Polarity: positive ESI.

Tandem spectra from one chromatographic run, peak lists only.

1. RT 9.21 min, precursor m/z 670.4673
(81.031; 49)
(99.080; 91)
(108.085; 84)
(115.076; 89)
(117.090; 100)
(157.120; 46)
(166.126; 52)
(175.132; 68)
(176.136; 34)
(233.175; 77)
(267.178; 32)
(373.233; 30)
(409.269; 33)
(431.277; 43)
(447.295; 45)
(453.290; 59)
(482.314; 54)
(505.329; 50)
(511.341; 36)
(540.356; 30)
(667.439; 46)
(668.107; 39)

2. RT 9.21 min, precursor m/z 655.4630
(99.081; 18)
(108.084; 42)
(115.074; 30)
(117.090; 100)
(137.105; 33)
(166.130; 41)
(175.132; 64)
(204.151; 16)
(233.175; 24)
(243.156; 19)
(247.827; 17)
(331.220; 19)
(389.256; 17)
(431.278; 21)
(438.284; 21)
(447.293; 19)
(503.320; 18)
(652.761; 18)
(652.926; 41)
(653.112; 46)
(653.430; 42)
(653.770; 20)

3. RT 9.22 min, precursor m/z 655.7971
(87.043; 24)
(99.080; 34)
(108.085; 36)
(115.075; 31)
(117.090; 100)
(157.122; 32)
(166.129; 22)
(175.132; 43)
(215.149; 16)
(233.175; 46)
(244.165; 18)
(247.828; 31)
(291.215; 26)
(331.217; 16)
(380.248; 17)
(431.285; 21)
(438.291; 21)
(505.339; 22)
(652.774; 23)
(652.931; 18)
(653.103; 29)
(653.436; 69)

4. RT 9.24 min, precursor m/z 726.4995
(79.064; 5)
(99.081; 7)
(101.094; 5)
(108.086; 5)
(115.071; 7)
(117.088; 10)
(166.128; 7)
(175.138; 9)
(177.116; 4)
(186.123; 6)
(195.146; 7)
(313.199; 4)
(447.292; 6)
(505.331; 4)
(621.418; 5)
(661.449; 4)
(677.445; 6)
(722.817; 4)
(723.508; 5)
(724.501; 9)
(724.831; 5)
(726.493; 100)

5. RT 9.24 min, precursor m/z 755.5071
(99.079; 5)
(101.098; 4)
(108.086; 4)
(117.091; 6)
(157.121; 4)
(175.134; 5)
(195.149; 3)
(215.146; 4)
(233.169; 4)
(291.214; 3)
(298.878; 3)
(360.250; 3)
(381.235; 3)
(429.282; 3)
(563.379; 3)
(677.454; 3)
(697.145; 4)
(751.825; 3)
(753.524; 7)
(753.597; 4)
(753.850; 6)
(755.506; 100)

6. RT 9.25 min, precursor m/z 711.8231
(87.042; 6)
(99.081; 6)
(101.097; 6)
(108.087; 9)
(117.093; 14)
(137.104; 9)
(157.125; 5)
(166.127; 10)
(175.134; 8)
(215.148; 8)
(233.177; 7)
(291.221; 5)
(433.284; 5)
(505.333; 7)
(575.370; 5)
(662.770; 5)
(677.445; 5)
(707.817; 5)
(708.150; 8)
(708.476; 5)
(709.836; 6)
(711.813; 100)

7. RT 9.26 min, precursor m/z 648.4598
(81.030; 22)
(87.043; 32)
(99.080; 46)
(101.095; 36)
(108.086; 68)
(115.074; 27)
(117.090; 100)
(130.100; 24)
(137.105; 43)
(157.122; 27)
(166.127; 27)
(175.133; 82)
(186.123; 28)
(195.151; 38)
(215.148; 50)
(233.176; 57)
(235.162; 20)
(244.165; 36)
(389.250; 31)
(447.295; 24)
(505.336; 43)
(645.467; 20)

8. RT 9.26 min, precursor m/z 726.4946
(99.078; 5)
(101.095; 6)
(108.085; 6)
(115.075; 5)
(117.091; 8)
(133.086; 6)
(137.106; 6)
(166.128; 4)
(173.117; 3)
(175.133; 7)
(195.146; 4)
(215.147; 4)
(224.168; 4)
(233.171; 8)
(331.231; 3)
(475.301; 3)
(551.340; 4)
(621.429; 3)
(677.801; 4)
(724.510; 7)
(724.827; 7)
(726.492; 100)

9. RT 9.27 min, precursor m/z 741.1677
(99.082; 2)
(115.076; 2)
(117.091; 8)
(137.105; 4)
(157.117; 3)
(166.126; 3)
(175.130; 5)
(195.147; 3)
(206.140; 3)
(233.175; 5)
(235.160; 2)
(293.206; 4)
(315.882; 3)
(331.230; 2)
(497.318; 2)
(505.331; 3)
(563.389; 2)
(737.496; 4)
(738.839; 3)
(739.174; 5)
(739.513; 14)
(741.165; 100)

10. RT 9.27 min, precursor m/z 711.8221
(87.045; 5)
(99.081; 5)
(101.095; 4)
(103.075; 5)
(108.086; 8)
(117.090; 9)
(137.108; 8)
(157.121; 6)
(159.120; 6)
(175.135; 9)
(195.148; 4)
(233.176; 6)
(235.163; 5)
(291.220; 5)
(445.277; 5)
(621.423; 6)
(679.462; 6)
(708.148; 5)
(709.470; 8)
(709.831; 5)
(710.148; 6)
(711.817; 100)

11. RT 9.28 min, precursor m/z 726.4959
(87.043; 3)
(99.079; 3)
(101.097; 3)
(103.075; 3)
(108.086; 5)
(115.073; 4)
(117.090; 13)
(137.108; 4)
(157.120; 6)
(166.129; 5)
(175.131; 8)
(195.147; 3)
(233.173; 9)
(291.212; 3)
(349.254; 2)
(505.334; 2)
(563.374; 2)
(677.797; 2)
(723.485; 3)
(724.509; 6)
(724.842; 12)
(726.490; 100)

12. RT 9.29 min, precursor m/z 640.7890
(87.043; 23)
(108.086; 63)
(115.075; 39)
(117.090; 100)
(118.093; 17)
(137.107; 52)
(157.120; 23)
(166.129; 28)
(175.133; 56)
(176.136; 18)
(186.125; 17)
(195.146; 18)
(233.177; 60)
(247.828; 25)
(267.176; 18)
(380.243; 24)
(389.249; 22)
(438.279; 16)
(447.292; 18)
(525.348; 18)
(638.418; 20)
(638.770; 17)

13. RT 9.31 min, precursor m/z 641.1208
(81.031; 21)
(99.079; 44)
(101.094; 24)
(108.084; 62)
(115.075; 37)
(117.090; 100)
(137.107; 49)
(157.123; 31)
(166.127; 30)
(175.132; 85)
(233.175; 49)
(247.158; 19)
(247.829; 49)
(248.166; 23)
(267.179; 21)
(273.185; 20)
(291.217; 26)
(467.307; 30)
(638.092; 19)
(638.759; 25)
(639.093; 27)
(639.445; 20)

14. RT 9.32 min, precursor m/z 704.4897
(81.032; 22)
(108.087; 35)
(117.090; 100)
(137.105; 23)
(157.118; 25)
(166.130; 27)
(175.132; 57)
(233.173; 42)
(286.867; 26)
(395.746; 28)
(446.283; 28)
(447.287; 30)
(505.330; 23)
(621.418; 28)
(648.108; 30)
(648.439; 54)
(648.769; 32)
(649.446; 21)
(701.473; 28)
(701.801; 53)
(702.140; 31)
(702.473; 38)

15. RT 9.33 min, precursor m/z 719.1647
(99.078; 23)
(101.095; 32)
(115.074; 21)
(117.089; 53)
(157.125; 36)
(175.135; 48)
(177.115; 20)
(233.173; 24)
(380.245; 21)
(389.245; 18)
(407.300; 19)
(409.260; 25)
(504.322; 22)
(505.335; 27)
(662.778; 82)
(663.117; 100)
(663.446; 77)
(663.784; 19)
(679.450; 19)
(697.139; 28)
(716.472; 22)
(717.137; 29)

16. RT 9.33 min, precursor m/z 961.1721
(99.081; 2)
(117.091; 5)
(157.122; 2)
(175.131; 3)
(233.174; 4)
(291.214; 3)
(313.228; 2)
(349.260; 2)
(389.252; 2)
(563.374; 2)
(621.417; 2)
(679.465; 2)
(737.504; 3)
(795.540; 2)
(911.636; 2)
(957.705; 2)
(958.198; 3)
(958.650; 3)
(958.696; 5)
(959.184; 3)
(959.658; 25)
(961.170; 100)

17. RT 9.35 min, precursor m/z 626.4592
(87.043; 4)
(99.080; 6)
(108.084; 12)
(115.074; 9)
(117.090; 14)
(137.106; 6)
(166.126; 6)
(175.131; 13)
(233.175; 8)
(243.938; 3)
(269.935; 3)
(290.927; 5)
(331.952; 3)
(393.970; 3)
(476.994; 3)
(478.999; 3)
(541.007; 9)
(622.025; 5)
(623.032; 100)
(623.420; 5)
(624.033; 26)

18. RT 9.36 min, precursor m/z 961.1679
(99.079; 1)
(101.095; 1)
(117.090; 1)
(157.123; 1)
(175.133; 2)
(233.178; 1)
(291.218; 1)
(329.195; 1)
(331.229; 1)
(563.372; 1)
(621.418; 1)
(677.445; 1)
(679.463; 1)
(795.554; 1)
(853.591; 1)
(957.667; 2)
(957.723; 1)
(958.182; 7)
(958.690; 7)
(959.182; 4)
(959.660; 16)
(961.168; 100)

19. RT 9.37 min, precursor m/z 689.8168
(99.080; 47)
(101.093; 35)
(108.084; 43)
(115.074; 33)
(117.090; 100)
(137.106; 32)
(175.134; 59)
(185.116; 26)
(233.173; 30)
(243.159; 27)
(247.824; 24)
(281.857; 26)
(295.203; 27)
(335.222; 30)
(409.266; 44)
(431.275; 34)
(431.787; 24)
(453.289; 33)
(679.464; 30)
(686.792; 52)
(687.127; 85)
(687.460; 49)

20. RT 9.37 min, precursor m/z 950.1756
(99.079; 35)
(117.089; 47)
(186.125; 34)
(215.146; 60)
(233.175; 42)
(244.164; 100)
(273.187; 78)
(302.206; 83)
(331.226; 55)
(389.263; 41)
(447.295; 65)
(505.338; 48)
(563.375; 54)
(621.421; 40)
(679.460; 61)
(680.461; 36)
(737.505; 53)
(795.547; 75)
(853.580; 38)
(945.648; 42)
(946.148; 64)
(946.646; 37)

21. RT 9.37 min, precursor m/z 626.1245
(99.080; 3)
(108.085; 8)
(117.090; 15)
(137.106; 5)
(166.127; 5)
(175.132; 10)
(233.175; 5)
(475.996; 3)
(540.005; 4)
(541.007; 6)
(559.019; 3)
(622.029; 16)
(623.033; 100)
(624.035; 16)

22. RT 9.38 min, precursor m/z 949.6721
(99.079; 82)
(101.094; 78)
(117.090; 76)
(186.126; 71)
(215.147; 68)
(233.174; 68)
(244.165; 81)
(273.190; 82)
(302.207; 92)
(331.229; 68)
(331.734; 48)
(360.252; 49)
(447.297; 62)
(505.334; 55)
(563.379; 87)
(621.418; 62)
(679.459; 67)
(737.497; 100)
(795.544; 57)
(945.651; 75)
(946.146; 92)
(946.643; 63)

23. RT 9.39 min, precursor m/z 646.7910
(99.080; 80)
(108.085; 78)
(117.092; 88)
(137.106; 62)
(157.102; 40)
(175.132; 56)
(215.151; 52)
(233.177; 44)
(244.164; 45)
(247.829; 42)
(267.179; 63)
(286.860; 40)
(302.206; 39)
(305.874; 62)
(325.219; 58)
(380.244; 39)
(389.253; 43)
(409.266; 38)
(447.297; 57)
(505.335; 64)
(563.375; 57)
(621.424; 100)

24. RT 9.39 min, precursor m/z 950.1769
(101.094; 47)
(115.075; 66)
(117.089; 100)
(175.133; 56)
(186.123; 57)
(215.143; 46)
(233.176; 45)
(244.166; 82)
(273.187; 75)
(302.205; 48)
(331.228; 43)
(389.256; 51)
(447.299; 52)
(505.334; 61)
(563.372; 64)
(621.423; 85)
(679.460; 85)
(737.502; 83)
(738.502; 45)
(795.542; 57)
(853.586; 53)
(946.146; 55)

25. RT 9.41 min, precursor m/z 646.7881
(81.031; 32)
(87.043; 47)
(108.084; 43)
(115.073; 34)
(117.090; 100)
(137.107; 49)
(157.103; 32)
(215.144; 50)
(244.165; 44)
(247.831; 56)
(267.175; 39)
(302.211; 33)
(331.210; 37)
(364.249; 34)
(389.251; 68)
(409.262; 42)
(445.275; 33)
(447.297; 63)
(505.337; 43)
(525.347; 33)
(563.376; 56)
(621.419; 66)

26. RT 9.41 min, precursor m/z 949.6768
(99.080; 55)
(101.094; 52)
(117.092; 82)
(157.119; 57)
(175.133; 76)
(186.122; 52)
(215.147; 76)
(244.166; 100)
(273.184; 79)
(331.228; 57)
(389.252; 58)
(447.296; 74)
(505.342; 76)
(563.377; 68)
(621.419; 92)
(679.464; 64)
(737.502; 91)
(795.547; 78)
(911.626; 63)
(945.647; 90)
(946.144; 88)
(946.658; 76)

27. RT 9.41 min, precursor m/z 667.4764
(87.043; 34)
(99.081; 31)
(101.078; 23)
(108.085; 51)
(115.075; 71)
(117.089; 100)
(137.105; 40)
(186.124; 25)
(195.809; 28)
(215.145; 26)
(233.174; 46)
(273.185; 25)
(371.237; 24)
(503.316; 28)
(505.345; 27)
(561.359; 40)
(563.382; 25)
(564.402; 27)
(648.102; 36)
(663.789; 93)
(664.455; 44)
(665.453; 27)

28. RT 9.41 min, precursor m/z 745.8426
(89.059; 9)
(99.078; 6)
(101.098; 8)
(108.084; 12)
(117.089; 19)
(157.123; 7)
(175.131; 15)
(215.142; 7)
(233.175; 15)
(244.163; 6)
(291.214; 9)
(325.223; 6)
(405.249; 7)
(504.307; 6)
(679.455; 6)
(741.836; 8)
(742.158; 7)
(742.518; 12)
(743.552; 8)
(743.849; 12)
(744.185; 15)
(745.834; 100)

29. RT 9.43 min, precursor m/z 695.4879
(81.029; 31)
(87.045; 37)
(99.079; 41)
(108.085; 37)
(115.076; 33)
(117.090; 83)
(137.108; 30)
(175.134; 49)
(186.123; 38)
(206.141; 33)
(215.147; 56)
(233.172; 31)
(244.167; 59)
(257.831; 30)
(433.273; 32)
(447.301; 30)
(505.335; 36)
(563.384; 47)
(691.802; 65)
(692.132; 63)
(692.471; 55)
(695.487; 100)

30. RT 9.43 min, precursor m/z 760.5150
(108.084; 4)
(115.073; 8)
(117.090; 9)
(137.111; 3)
(165.101; 3)
(173.098; 3)
(175.130; 11)
(195.151; 4)
(233.177; 8)
(351.732; 4)
(364.247; 3)
(417.271; 3)
(447.295; 4)
(563.370; 4)
(697.134; 4)
(706.807; 4)
(709.474; 4)
(757.193; 3)
(757.534; 4)
(758.521; 9)
(758.855; 15)
(760.511; 100)
